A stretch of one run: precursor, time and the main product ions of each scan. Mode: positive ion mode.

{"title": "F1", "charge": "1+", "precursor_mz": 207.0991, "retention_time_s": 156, "mz": [74.964, 84.960, 102.970, 120.980, 125.986, 143.996, 149.060, 164.212, 207.099], "intensity": [5, 100, 14, 9, 7, 38, 12, 7, 77]}

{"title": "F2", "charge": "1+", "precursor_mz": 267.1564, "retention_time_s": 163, "mz": [99.136, 117.057, 220.908, 225.968, 267.156], "intensity": [5, 22, 7, 40, 100]}

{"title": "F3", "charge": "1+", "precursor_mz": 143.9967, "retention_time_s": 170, "mz": [78.997, 84.960, 97.008, 102.013, 102.970, 120.023, 120.981, 122.019], "intensity": [5, 100, 27, 5, 25, 68, 16, 93]}

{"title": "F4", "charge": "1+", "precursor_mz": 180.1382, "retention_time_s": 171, "mz": [56.965, 72.937, 97.991, 113.963, 116.002, 116.972, 125.071, 134.012, 139.988, 152.024, 155.974, 156.969, 166.077, 180.138], "intensity": [72, 3, 40, 4, 39, 42, 3, 40, 6, 5, 4, 5, 6, 100]}

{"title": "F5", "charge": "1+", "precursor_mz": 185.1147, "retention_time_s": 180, "mz": [51.050, 84.960, 102.970, 120.981, 143.997, 162.007, 185.115], "intensity": [4, 100, 14, 7, 11, 11, 47]}

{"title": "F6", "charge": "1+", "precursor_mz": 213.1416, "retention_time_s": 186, "mz": [90.903, 129.048, 131.930, 145.043, 149.940, 195.132, 213.142], "intensity": [11, 11, 41, 12, 100, 11, 65]}

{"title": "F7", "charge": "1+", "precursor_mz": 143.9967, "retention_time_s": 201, "mz": [60.958, 84.960, 97.007, 102.013, 102.970, 120.024, 120.981, 121.966, 122.019], "intensity": [6, 93, 25, 5, 23, 58, 10, 5, 100]}

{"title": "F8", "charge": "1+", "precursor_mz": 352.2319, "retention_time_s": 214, "mz": [249.193, 250.196, 292.199, 293.203, 352.232], "intensity": [34, 3, 83, 3, 100]}

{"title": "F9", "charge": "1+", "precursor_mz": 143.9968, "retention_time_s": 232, "mz": [60.958, 79.018, 84.960, 97.007, 102.970, 120.024, 120.981, 121.966, 122.019], "intensity": [5, 6, 79, 23, 15, 50, 8, 8, 100]}

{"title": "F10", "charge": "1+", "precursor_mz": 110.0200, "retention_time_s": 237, "mz": [67.054, 77.999, 87.004, 96.009], "intensity": [10, 7, 100, 15]}

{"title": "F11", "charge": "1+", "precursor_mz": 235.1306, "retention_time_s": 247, "mz": [62.938, 67.958, 91.024, 102.055, 151.076, 172.225, 189.044, 193.930, 211.939, 235.131], "intensity": [5, 5, 5, 9, 10, 6, 11, 10, 9, 100]}

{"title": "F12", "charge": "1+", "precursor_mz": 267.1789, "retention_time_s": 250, "mz": [81.013, 83.022, 123.120, 164.141, 198.853, 207.147, 208.150, 225.112, 249.111, 267.179], "intensity": [1, 17, 1, 1, 1, 27, 2, 5, 1, 100]}

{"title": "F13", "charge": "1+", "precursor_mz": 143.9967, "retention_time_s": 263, "mz": [56.965, 60.958, 79.018, 84.960, 88.023, 97.008, 102.970, 120.024, 120.981, 121.966, 122.019], "intensity": [4, 8, 9, 66, 8, 18, 14, 39, 7, 12, 100]}

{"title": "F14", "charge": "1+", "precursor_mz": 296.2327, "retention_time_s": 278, "mz": [84.959, 114.066, 204.933, 232.928, 250.939, 273.137, 296.232], "intensity": [3, 100, 10, 27, 17, 5, 34]}

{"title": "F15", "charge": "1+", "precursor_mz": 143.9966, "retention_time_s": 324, "mz": [56.965, 60.958, 62.929, 79.018, 84.960, 88.023, 97.008, 102.970, 103.956, 120.023, 120.965, 120.981, 121.966, 122.019], "intensity": [4, 11, 14, 22, 59, 16, 15, 14, 8, 26, 12, 6, 100, 90]}

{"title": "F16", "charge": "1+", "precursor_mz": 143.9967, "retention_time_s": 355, "mz": [56.965, 60.958, 62.929, 70.013, 79.018, 84.960, 88.023, 97.008, 97.028, 102.970, 103.956, 120.024, 120.965, 120.981, 121.966, 122.019], "intensity": [10, 11, 15, 9, 56, 61, 48, 14, 4, 11, 10, 21, 14, 8, 100, 82]}

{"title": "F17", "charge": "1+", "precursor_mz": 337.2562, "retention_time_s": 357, "mz": [75.901, 83.022, 109.101, 136.915, 163.023, 164.002, 191.005, 277.224, 337.258], "intensity": [2, 12, 4, 2, 3, 2, 3, 14, 100]}

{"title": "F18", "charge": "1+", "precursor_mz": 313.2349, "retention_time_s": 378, "mz": [84.960, 142.004, 192.911, 210.920, 220.906, 228.068, 248.900, 266.910, 313.234], "intensity": [6, 2, 6, 4, 4, 3, 27, 11, 100]}

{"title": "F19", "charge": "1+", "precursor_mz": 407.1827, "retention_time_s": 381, "mz": [80.948, 156.084, 264.318, 343.156, 407.183], "intensity": [3, 2, 3, 11, 100]}

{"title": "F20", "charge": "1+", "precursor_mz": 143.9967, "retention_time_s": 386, "mz": [56.965, 60.958, 62.929, 79.018, 84.960, 88.023, 97.008, 102.970, 103.956, 120.024, 120.965, 120.981, 121.966, 122.019], "intensity": [4, 3, 19, 39, 37, 27, 4, 8, 8, 8, 12, 3, 100, 52]}

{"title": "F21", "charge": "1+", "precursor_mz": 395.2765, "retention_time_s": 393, "mz": [80.948, 146.951, 187.969, 268.821, 356.124, 395.277], "intensity": [8, 7, 6, 6, 6, 100]}

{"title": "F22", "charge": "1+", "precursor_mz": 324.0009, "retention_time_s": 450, "mz": [103.089, 105.042, 107.058, 158.959, 181.951, 196.938, 196.999, 198.954, 212.969, 213.194, 238.001, 239.008, 264.988, 265.989, 281.993, 282.997, 298.373, 324.000], "intensity": [6, 6, 6, 8, 10, 6, 12, 25, 11, 7, 8, 19, 100, 7, 7, 13, 6, 21]}

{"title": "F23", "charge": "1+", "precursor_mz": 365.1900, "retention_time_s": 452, "mz": [67.054, 72.937, 178.982, 266.966, 279.103, 281.120, 283.134, 299.129, 301.146, 319.156, 324.160, 337.167, 347.293], "intensity": [3, 4, 4, 4, 9, 36, 5, 24, 100, 90, 4, 5, 6]}

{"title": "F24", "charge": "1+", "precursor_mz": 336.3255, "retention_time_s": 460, "mz": [55.055, 57.070, 67.055, 69.070, 71.086, 81.070, 83.086, 95.085, 97.101, 109.101, 121.101, 123.117, 133.101, 135.117, 147.116, 301.289, 319.299, 336.328], "intensity": [37, 38, 39, 70, 26, 96, 55, 100, 59, 68, 32, 33, 30, 22, 29, 31, 72, 50]}

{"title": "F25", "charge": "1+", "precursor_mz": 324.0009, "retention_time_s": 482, "mz": [66.031, 74.913, 80.948, 107.058, 129.932, 158.959, 181.950, 195.967, 196.937, 196.998, 198.953, 212.970, 238.001, 239.008, 264.988, 281.990, 282.999, 324.001], "intensity": [4, 4, 8, 21, 5, 7, 6, 7, 8, 22, 29, 21, 7, 20, 100, 6, 6, 31]}

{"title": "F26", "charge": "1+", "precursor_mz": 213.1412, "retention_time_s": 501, "mz": [90.903, 131.930, 145.043, 148.944, 149.940, 167.951, 172.956, 213.142], "intensity": [14, 37, 7, 7, 100, 7, 4, 13]}

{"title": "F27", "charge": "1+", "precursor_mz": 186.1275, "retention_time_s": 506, "mz": [88.021, 122.964, 145.980, 186.128], "intensity": [11, 16, 3, 100]}

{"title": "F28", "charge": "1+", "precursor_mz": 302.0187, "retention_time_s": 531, "mz": [59.087, 70.065, 72.919, 90.948, 99.948, 106.105, 112.099, 113.104, 302.021], "intensity": [5, 25, 5, 9, 6, 7, 100, 6, 7]}

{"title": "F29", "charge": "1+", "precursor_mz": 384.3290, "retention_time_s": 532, "mz": [62.949, 80.948, 92.053, 100.101, 135.096, 303.242, 344.886, 384.329], "intensity": [4, 21, 11, 5, 5, 5, 5, 100]}

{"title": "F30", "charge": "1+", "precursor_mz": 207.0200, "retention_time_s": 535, "mz": [80.948, 113.964, 115.964, 116.972, 133.974, 165.991, 184.001], "intensity": [6, 4, 100, 4, 37, 5, 11]}

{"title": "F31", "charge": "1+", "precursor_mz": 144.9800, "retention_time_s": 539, "mz": [62.929, 103.955, 121.966, 144.982], "intensity": [18, 10, 100, 4]}

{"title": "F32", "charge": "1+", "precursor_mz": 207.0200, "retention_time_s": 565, "mz": [115.964, 133.975, 165.991, 184.001], "intensity": [100, 30, 4, 11]}

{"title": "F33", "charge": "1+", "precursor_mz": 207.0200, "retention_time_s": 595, "mz": [115.964, 116.972, 133.975, 165.991, 184.001], "intensity": [100, 7, 41, 5, 12]}

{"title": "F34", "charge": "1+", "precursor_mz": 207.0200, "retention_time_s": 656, "mz": [115.964, 116.972, 133.975, 165.991, 184.002], "intensity": [100, 5, 36, 7, 12]}

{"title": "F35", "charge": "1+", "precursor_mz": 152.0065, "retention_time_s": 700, "mz": [88.004, 89.002, 97.010, 100.014, 109.019, 111.020, 115.964, 133.974, 134.988, 138.980], "intensity": [100, 22, 67, 23, 5, 10, 26, 7, 4, 7]}

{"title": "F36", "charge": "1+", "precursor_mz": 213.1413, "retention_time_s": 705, "mz": [76.991, 83.085, 88.076, 90.903, 95.874, 98.006, 129.048, 131.930, 145.043, 147.022, 149.940, 179.100, 195.131, 197.110, 213.142], "intensity": [2, 2, 3, 8, 2, 2, 20, 28, 31, 3, 68, 8, 16, 12, 100]}

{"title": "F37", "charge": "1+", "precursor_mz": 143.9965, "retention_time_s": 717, "mz": [56.965, 60.958, 61.928, 62.929, 70.013, 79.018, 84.960, 88.023, 97.008, 102.970, 103.955, 116.972, 119.967, 120.023, 120.965, 120.980, 121.966, 122.019], "intensity": [14, 10, 6, 14, 12, 100, 68, 63, 8, 15, 8, 5, 5, 14, 31, 9, 80, 57]}

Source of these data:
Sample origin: Homo sapiens
MS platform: Q Exactive
Clinical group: sleep deprivation
Time: Visit2
Extract: methanol-water (4:1)
Method: C18 positive mode Q Exactive
Sampling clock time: 5:20
Material: blood plasma
Study: ONR Primary - Human-Plasma
